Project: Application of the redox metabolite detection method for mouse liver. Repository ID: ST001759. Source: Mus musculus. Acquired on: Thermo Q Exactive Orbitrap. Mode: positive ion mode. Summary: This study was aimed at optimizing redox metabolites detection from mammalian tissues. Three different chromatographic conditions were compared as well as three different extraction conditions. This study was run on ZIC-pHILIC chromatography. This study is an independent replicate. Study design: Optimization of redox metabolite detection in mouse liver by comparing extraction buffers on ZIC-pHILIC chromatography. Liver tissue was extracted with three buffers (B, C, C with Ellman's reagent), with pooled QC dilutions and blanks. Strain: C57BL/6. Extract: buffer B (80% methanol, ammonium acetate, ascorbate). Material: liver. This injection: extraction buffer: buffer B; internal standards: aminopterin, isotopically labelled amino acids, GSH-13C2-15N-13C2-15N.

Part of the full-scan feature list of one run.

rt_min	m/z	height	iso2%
10.12	204.123	1.4e5	-
10.12	276.119	1.4e5	-
10.12	218.150	1.2e5	-
10.12	422.036	1.1e5	-
10.12	405.009	1.1e5	-
10.12	649.079	5.1e4	-
10.12	342.069	5.0e4	-
10.12	404.016	4.1e4	-
10.12	184.980	3.5e4	-
10.12	177.113	3.4e4	-
10.12	376.145	3.1e4	-
10.12	96.044	3.0e4	-
10.12	214.180	2.8e4	-
10.12	332.005	2.6e4	-
10.12	570.457	2.5e4	-
10.12	88.112	1.9e4	-
10.16	369.007	1.7e5	-
10.16	652.053	1.4e5	-
10.16	360.150	8.0e4	-
10.16	227.064	6.2e4	-
10.16	646.037	6.0e4	-
10.16	472.001	5.3e4	-
10.16	168.066	5.0e4	-
10.16	390.989	4.5e4	-
10.16	425.998	4.3e4	-
10.16	381.100	3.9e4	-
10.16	82.014	3.1e4	-
10.16	550.217	3.0e4	-
10.20	112.051	4.5e4	-
10.20	674.035	4.4e4	-
10.20	366.108	2.7e4	-
10.20	253.180	2.2e4	-
10.20	99.055	2.0e4	-
10.23	511.097	1.3e5	-
10.23	214.969	5.7e4	-
10.23	353.112	5.3e4	-
10.23	260.053	5.2e4	-
10.23	450.158	4.2e4	-
10.23	113.060	3.7e4	-
10.23	280.105	3.5e4	-
10.23	186.149	3.4e4	-
10.23	153.091	3.2e4	-
10.23	668.019	3.1e4	-
10.23	187.133	3.1e4	-
10.23	117.139	3.0e4	-
10.23	117.102	2.8e4	-
10.23	573.492	2.8e4	-
10.23	138.091	2.5e4	-
10.23	153.102	2.4e4	-
10.23	244.191	2.4e4	-
10.27	139.018	2.0e5	-
10.27	97.991	1.9e5	-
10.27	250.051	7.1e4	-
10.27	172.072	6.0e4	-
10.27	191.066	5.3e4	-
10.27	241.155	4.5e4	-
10.27	167.154	4.2e4	-
10.27	460.269	3.1e4	-
10.27	708.487	3.0e4	-
10.27	357.283	2.9e4	-
10.27	250.188	2.8e4	-
10.27	512.415	2.7e4	-
10.27	362.211	2.6e4	-
10.27	381.079	2.4e4	-
10.27	142.086	2.3e4	-
10.27	154.098	2.2e4	-
10.30	202.922	9.5e4	-
10.30	231.097	6.9e4	-
10.30	262.103	4.0e4	-
10.30	417.040	3.6e4	-
10.30	521.381	3.4e4	-
10.30	358.980	3.0e4	-
10.30	424.363	2.8e4	-
10.34	234.077	1.5e5	-
10.34	415.000	1.0e5	-
10.34	144.928	7.1e4	-
10.34	439.142	6.2e4	-
10.34	96.957	4.5e4	-
10.34	186.944	4.4e4	-
10.34	387.010	4.0e4	-
10.34	213.048	3.5e4	-
10.34	174.992	3.4e4	-
10.34	493.350	3.1e4	-
10.34	178.123	3.0e4	-
10.34	470.957	2.8e4	-
10.34	177.091	2.7e4	-
10.34	305.268	2.6e4	-
10.34	234.918	2.5e4	-
10.38	697.101	8.4e4	-
10.38	719.083	5.5e4	-
10.38	427.032	4.2e4	-
10.38	436.982	4.1e4	-
10.38	449.014	4.0e4	-
10.38	137.984	4.0e4	-
10.38	203.956	3.3e4	-
10.38	143.107	3.2e4	-
10.38	268.893	3.1e4	-
10.38	249.045	3.1e4	-
10.38	180.045	2.9e4	-
10.38	412.050	2.9e4	-
